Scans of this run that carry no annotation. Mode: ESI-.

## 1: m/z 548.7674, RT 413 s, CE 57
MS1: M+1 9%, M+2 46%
BEGIN PEAKS
296.882 : 21
252.564 : 4
212.922 : 18
135.688 : 4
128.960 : 100
95.695 : 4
77.322 : 4
67.268 : 4
END PEAKS

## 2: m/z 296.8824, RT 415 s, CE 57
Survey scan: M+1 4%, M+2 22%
BEGIN PEAKS
217.766 : 6
139.877 : 3
128.960 : 100
100.799 : 3
END PEAKS

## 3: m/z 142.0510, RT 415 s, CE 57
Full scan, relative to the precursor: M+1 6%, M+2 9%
BEGIN PEAKS
142.051 : 100
113.926 : 90
100.025 : 60
96.730 : 60
89.600 : 54
59.447 : 66
END PEAKS

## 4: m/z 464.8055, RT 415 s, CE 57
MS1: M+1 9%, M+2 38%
BEGIN PEAKS
296.879 : 5
212.921 : 11
162.008 : 5
140.136 : 4
128.960 : 100
104.905 : 5
END PEAKS

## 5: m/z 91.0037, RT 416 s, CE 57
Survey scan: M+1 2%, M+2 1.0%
BEGIN PEAKS
63.891 : 100
END PEAKS

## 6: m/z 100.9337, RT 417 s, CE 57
BEGIN PEAKS
100.934 : 1
100.926 : 5
99.926 : 100
END PEAKS

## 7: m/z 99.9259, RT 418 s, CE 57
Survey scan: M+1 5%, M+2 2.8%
BEGIN PEAKS
99.949 : 1
99.926 : 100
99.905 : 2
END PEAKS

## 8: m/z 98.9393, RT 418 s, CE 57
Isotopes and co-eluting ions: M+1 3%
BEGIN PEAKS
50.027 : 100
END PEAKS

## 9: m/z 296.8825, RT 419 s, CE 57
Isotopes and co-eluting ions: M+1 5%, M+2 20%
BEGIN PEAKS
221.326 : 7
221.303 : 6
128.960 : 100
119.418 : 5
112.672 : 5
104.904 : 6
78.797 : 5
71.131 : 6
50.426 : 5
END PEAKS

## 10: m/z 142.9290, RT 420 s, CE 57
BEGIN PEAKS
115.462 : 14
113.926 : 100
103.445 : 14
101.209 : 13
101.120 : 15
68.727 : 14
52.111 : 14
END PEAKS

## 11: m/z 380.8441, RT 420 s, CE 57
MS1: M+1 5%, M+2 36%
BEGIN PEAKS
353.116 : 14
310.966 : 13
184.127 : 15
160.102 : 14
147.043 : 18
128.960 : 100
77.063 : 15
68.018 : 13
END PEAKS

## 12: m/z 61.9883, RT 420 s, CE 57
BEGIN PEAKS
61.988 : 100
END PEAKS

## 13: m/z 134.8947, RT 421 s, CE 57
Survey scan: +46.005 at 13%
BEGIN PEAKS
134.895 : 100
99.926 : 24
97.931 : 1
END PEAKS

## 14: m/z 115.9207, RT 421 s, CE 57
BEGIN PEAKS
115.921 : 52
99.926 : 100
98.025 : 20
73.030 : 14
72.046 : 8
END PEAKS

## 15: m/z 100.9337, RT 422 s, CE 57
BEGIN PEAKS
100.934 : 2
100.926 : 5
99.946 : 2
99.926 : 100
END PEAKS

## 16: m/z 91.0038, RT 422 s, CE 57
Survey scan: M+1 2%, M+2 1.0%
BEGIN PEAKS
84.015 : 87
75.567 : 86
64.828 : 89
60.699 : 80
53.524 : 100
END PEAKS

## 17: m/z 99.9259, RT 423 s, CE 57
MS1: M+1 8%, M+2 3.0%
BEGIN PEAKS
99.926 : 100
99.905 : 1
END PEAKS

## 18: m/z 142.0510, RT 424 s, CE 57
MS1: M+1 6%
BEGIN PEAKS
142.051 : 33
113.926 : 100
105.845 : 15
104.338 : 15
100.448 : 14
83.428 : 14
81.555 : 12
END PEAKS

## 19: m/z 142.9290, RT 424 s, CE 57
BEGIN PEAKS
113.926 : 100
99.926 : 13
97.931 : 18
93.576 : 9
END PEAKS

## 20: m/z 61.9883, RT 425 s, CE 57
BEGIN PEAKS
61.988 : 100
END PEAKS

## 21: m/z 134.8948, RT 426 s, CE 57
BEGIN PEAKS
134.895 : 100
100.926 : 1
99.926 : 24
END PEAKS

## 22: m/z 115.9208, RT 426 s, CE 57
BEGIN PEAKS
115.921 : 37
99.926 : 100
98.025 : 9
73.030 : 13
72.045 : 4
END PEAKS

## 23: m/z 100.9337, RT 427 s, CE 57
BEGIN PEAKS
100.934 : 4
100.926 : 4
99.947 : 1
99.926 : 100
END PEAKS

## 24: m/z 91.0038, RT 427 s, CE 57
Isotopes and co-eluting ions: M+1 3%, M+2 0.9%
BEGIN PEAKS
85.105 : 80
83.985 : 100
70.934 : 72
70.062 : 67
70.042 : 68
63.934 : 77
62.933 : 87
60.069 : 88
54.007 : 90
END PEAKS

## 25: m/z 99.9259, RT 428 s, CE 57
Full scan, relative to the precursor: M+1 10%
BEGIN PEAKS
99.926 : 100
END PEAKS

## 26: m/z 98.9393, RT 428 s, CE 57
BEGIN PEAKS
59.967 : 100
END PEAKS

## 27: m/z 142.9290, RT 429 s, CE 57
BEGIN PEAKS
142.925 : 8
116.027 : 7
113.926 : 100
112.958 : 7
99.926 : 24
97.932 : 9
71.047 : 5
END PEAKS

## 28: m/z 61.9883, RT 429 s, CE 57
BEGIN PEAKS
61.988 : 100
END PEAKS

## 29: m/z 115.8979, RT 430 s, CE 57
BEGIN PEAKS
99.926 : 100
98.025 : 4
73.030 : 9
72.046 : 5
51.025 : 3
END PEAKS

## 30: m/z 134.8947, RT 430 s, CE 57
BEGIN PEAKS
134.895 : 100
100.926 : 1
99.926 : 22
END PEAKS

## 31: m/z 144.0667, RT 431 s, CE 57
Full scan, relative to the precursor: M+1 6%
BEGIN PEAKS
116.929 : 5
115.921 : 100
99.926 : 21
END PEAKS

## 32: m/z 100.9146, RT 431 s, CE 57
BEGIN PEAKS
100.934 : 3
100.926 : 4
99.926 : 100
99.904 : 1
END PEAKS

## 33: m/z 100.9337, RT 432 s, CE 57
BEGIN PEAKS
100.934 : 100
83.931 : 10
END PEAKS

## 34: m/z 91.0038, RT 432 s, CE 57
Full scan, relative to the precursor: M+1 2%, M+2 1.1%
BEGIN PEAKS
59.882 : 100
59.017 : 97
END PEAKS

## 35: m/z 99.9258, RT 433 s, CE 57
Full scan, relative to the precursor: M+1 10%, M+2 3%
BEGIN PEAKS
99.926 : 100
END PEAKS

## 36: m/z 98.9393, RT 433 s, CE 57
BEGIN PEAKS
98.939 : 78
78.966 : 100
END PEAKS

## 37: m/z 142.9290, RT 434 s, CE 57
BEGIN PEAKS
113.926 : 100
99.926 : 30
97.931 : 27
END PEAKS

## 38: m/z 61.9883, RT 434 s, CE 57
BEGIN PEAKS
61.988 : 100
END PEAKS

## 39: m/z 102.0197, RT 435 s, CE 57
BEGIN PEAKS
102.020 : 30
99.926 : 100
END PEAKS

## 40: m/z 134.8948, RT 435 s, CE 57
BEGIN PEAKS
134.895 : 100
100.926 : 1
99.926 : 25
END PEAKS

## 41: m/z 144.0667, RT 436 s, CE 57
BEGIN PEAKS
116.928 : 5
115.921 : 100
99.926 : 18
END PEAKS

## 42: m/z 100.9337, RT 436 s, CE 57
BEGIN PEAKS
100.934 : 3
100.926 : 4
99.949 : 1
99.926 : 100
END PEAKS

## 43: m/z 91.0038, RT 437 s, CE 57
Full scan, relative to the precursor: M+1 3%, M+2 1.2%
BEGIN PEAKS
69.531 : 91
61.901 : 98
59.331 : 88
53.942 : 100
END PEAKS

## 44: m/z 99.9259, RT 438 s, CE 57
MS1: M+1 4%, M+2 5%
BEGIN PEAKS
99.946 : 2
99.926 : 100
END PEAKS

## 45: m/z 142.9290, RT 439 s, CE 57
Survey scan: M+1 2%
BEGIN PEAKS
130.991 : 5
130.079 : 5
114.934 : 8
113.926 : 100
99.926 : 24
97.932 : 16
64.042 : 5
END PEAKS

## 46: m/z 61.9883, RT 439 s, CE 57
BEGIN PEAKS
61.988 : 100
END PEAKS

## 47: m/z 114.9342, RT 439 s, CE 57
BEGIN PEAKS
114.934 : 100
99.926 : 51
98.025 : 8
97.931 : 77
89.014 : 3
72.046 : 4
END PEAKS

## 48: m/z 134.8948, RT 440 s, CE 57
BEGIN PEAKS
134.895 : 100
100.926 : 1
99.926 : 19
END PEAKS

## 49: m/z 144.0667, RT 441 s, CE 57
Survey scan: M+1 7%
BEGIN PEAKS
116.929 : 5
115.921 : 100
99.926 : 17
END PEAKS

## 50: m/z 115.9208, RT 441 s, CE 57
BEGIN PEAKS
115.921 : 41
99.926 : 100
98.025 : 7
93.579 : 4
80.182 : 5
52.841 : 4
END PEAKS

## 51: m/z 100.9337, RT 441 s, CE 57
BEGIN PEAKS
100.934 : 6
100.926 : 4
99.946 : 2
99.926 : 100
99.903 : 1
END PEAKS

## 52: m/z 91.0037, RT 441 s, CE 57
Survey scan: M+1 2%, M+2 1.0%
BEGIN PEAKS
86.485 : 100
82.534 : 96
57.209 : 79
END PEAKS

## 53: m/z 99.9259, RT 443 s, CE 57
BEGIN PEAKS
99.949 : 1
99.926 : 100
END PEAKS

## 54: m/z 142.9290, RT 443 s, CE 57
BEGIN PEAKS
113.926 : 100
104.911 : 8
99.926 : 42
97.931 : 14
END PEAKS

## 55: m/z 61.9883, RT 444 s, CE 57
BEGIN PEAKS
61.988 : 100
END PEAKS

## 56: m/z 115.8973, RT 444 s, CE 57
BEGIN PEAKS
99.926 : 100
98.025 : 6
73.030 : 6
72.046 : 3
END PEAKS

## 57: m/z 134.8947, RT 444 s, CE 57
BEGIN PEAKS
134.895 : 100
100.926 : 1
99.926 : 18
END PEAKS

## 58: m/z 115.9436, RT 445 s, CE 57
BEGIN PEAKS
99.926 : 100
98.025 : 7
73.030 : 5
END PEAKS

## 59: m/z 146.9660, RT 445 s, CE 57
BEGIN PEAKS
123.947 : 18
117.918 : 46
115.921 : 12
102.949 : 17
101.924 : 9
90.934 : 11
89.926 : 6
87.925 : 12
72.918 : 6
61.988 : 100
END PEAKS

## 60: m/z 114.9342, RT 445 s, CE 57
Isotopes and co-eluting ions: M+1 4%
BEGIN PEAKS
114.934 : 100
99.926 : 57
98.025 : 9
97.931 : 75
89.979 : 2
72.046 : 3
END PEAKS

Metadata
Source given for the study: Eggerthella lenta
Mass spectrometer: Thermo Q Exactive HF hybrid Orbitrap
Run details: material: Bacterial culture supernatant; time: 44; arg group: HR; chromatography: HILIC; ACQUITY UPLC BEH Amide (150 x 2.1mm,1.7um); sample: HR_c_TP3i_3; time point: TP3
Title: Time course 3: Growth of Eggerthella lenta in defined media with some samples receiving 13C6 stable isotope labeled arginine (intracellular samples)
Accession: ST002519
